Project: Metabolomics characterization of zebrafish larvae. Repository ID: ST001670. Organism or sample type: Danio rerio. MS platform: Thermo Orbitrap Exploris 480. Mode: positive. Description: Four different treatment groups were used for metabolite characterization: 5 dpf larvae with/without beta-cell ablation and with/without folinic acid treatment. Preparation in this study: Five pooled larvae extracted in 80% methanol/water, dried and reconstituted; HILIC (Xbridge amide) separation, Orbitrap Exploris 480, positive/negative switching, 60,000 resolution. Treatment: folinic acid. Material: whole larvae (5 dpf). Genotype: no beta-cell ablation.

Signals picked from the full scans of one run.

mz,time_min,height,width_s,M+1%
363.076,7.29,4.3e5,5,-
176.092,7.29,3.4e5,4,-
335.064,7.29,2.8e5,3,-
303.159,7.29,2.6e5,3,-
349.055,7.29,1.7e5,5,-
689.299,7.29,1.7e5,4,52
398.203,7.29,1.3e5,3,-
213.054,7.29,1.2e5,5,-
330.073,7.29,1.1e5,3,-
427.061,7.29,1.0e5,5,-
127.050,7.29,1.0e5,3,-
325.043,7.29,1.0e5,3,-
258.153,7.29,9.0e4,5,-
819.124,7.29,7.7e4,3,-
343.098,7.30,4.9e5,5,-
186.059,7.30,4.4e5,4,-
212.114,7.30,4.3e5,4,-
326.208,7.30,4.1e5,12,-
143.081,7.30,3.0e5,5,-
243.080,7.30,2.9e5,5,-
318.105,7.30,2.8e5,7,-
148.051,7.30,2.7e5,7,-
641.224,7.30,2.0e5,3,-
432.209,7.30,1.8e5,3,-
442.052,7.30,1.7e5,5,-
361.172,7.30,1.6e5,5,-
303.092,7.30,1.5e5,5,-
179.048,7.30,1.2e5,4,-
269.117,7.30,1.1e5,3,-
519.127,7.31,7.8e5,5,16
443.055,7.31,7.6e5,6,-
639.073,7.31,7.4e5,5,21
531.148,7.31,6.7e5,3,-
743.188,7.31,4.7e5,4,-
675.284,7.31,4.2e5,6,-
82.053,7.31,3.2e5,6,-
327.106,7.31,3.1e5,5,-
174.124,7.31,2.5e5,4,-
322.107,7.31,2.2e5,5,-
269.161,7.31,2.2e5,6,-
168.036,7.31,2.1e5,4,-
748.146,7.31,1.5e5,3,-
177.087,7.31,1.4e5,4,-
80.280,7.31,1.3e5,4,-
427.192,7.31,1.2e5,4,-
458.165,7.31,1.1e5,3,-
146.051,7.31,1.1e5,3,-
530.146,7.31,1.1e5,3,-
570.132,7.32,1.6e5,4,-
730.165,7.32,1.3e5,3,-
79.029,7.32,8.6e4,7,-
88.051,7.33,1.5e5,5,-
131.034,7.33,1.1e5,7,-
234.025,7.34,6.9e5,6,-
135.060,7.34,5.9e5,7,-
149.058,7.34,5.4e5,6,-
175.071,7.34,5.3e5,6,-
845.151,7.34,4.4e5,4,-
445.061,7.34,3.9e5,5,-
475.144,7.34,3.5e5,5,-
245.161,7.34,2.9e5,6,-
405.069,7.34,2.7e5,6,-
162.112,7.34,2.1e5,5,-
268.104,7.34,2.1e5,13,-
624.257,7.34,2.1e5,6,-
850.108,7.34,1.9e5,5,-
230.096,7.34,1.5e5,3,-
778.099,7.34,1.5e5,4,-
322.065,7.34,1.4e5,3,-
155.081,7.34,1.1e5,3,-
415.030,7.34,9.3e4,8,-
195.017,7.36,7.7e5,6,-
194.033,7.36,7.7e5,6,-
156.078,7.36,6.8e5,6,-
216.014,7.36,4.6e5,7,-
533.113,7.36,3.6e5,5,-
584.089,7.36,3.2e5,9,-
469.130,7.36,2.7e5,5,-
601.134,7.36,2.1e5,8,-
262.129,7.36,1.8e5,7,-
123.980,7.36,1.7e5,4,-
122.996,7.36,1.2e5,5,-
194.118,7.37,3.8e5,9,-
276.071,7.37,1.7e5,5,-
135.102,7.37,1.6e5,12,-
249.999,7.37,1.5e5,6,-
725.219,7.38,4.1e5,3,-
818.328,7.38,3.6e5,3,-
625.219,7.38,2.2e5,3,-
512.176,7.38,2.1e5,4,-
172.153,7.38,1.3e5,82,-
76.038,7.39,6.6e5,5,-
135.088,7.39,6.1e5,5,-
105.035,7.39,5.0e5,4,-
605.286,7.39,4.9e5,3,-
705.260,7.39,4.2e5,3,-
342.105,7.39,4.0e5,3,-
105.037,7.39,3.9e5,4,-
300.136,7.39,3.8e5,4,-
135.085,7.39,3.1e5,5,-
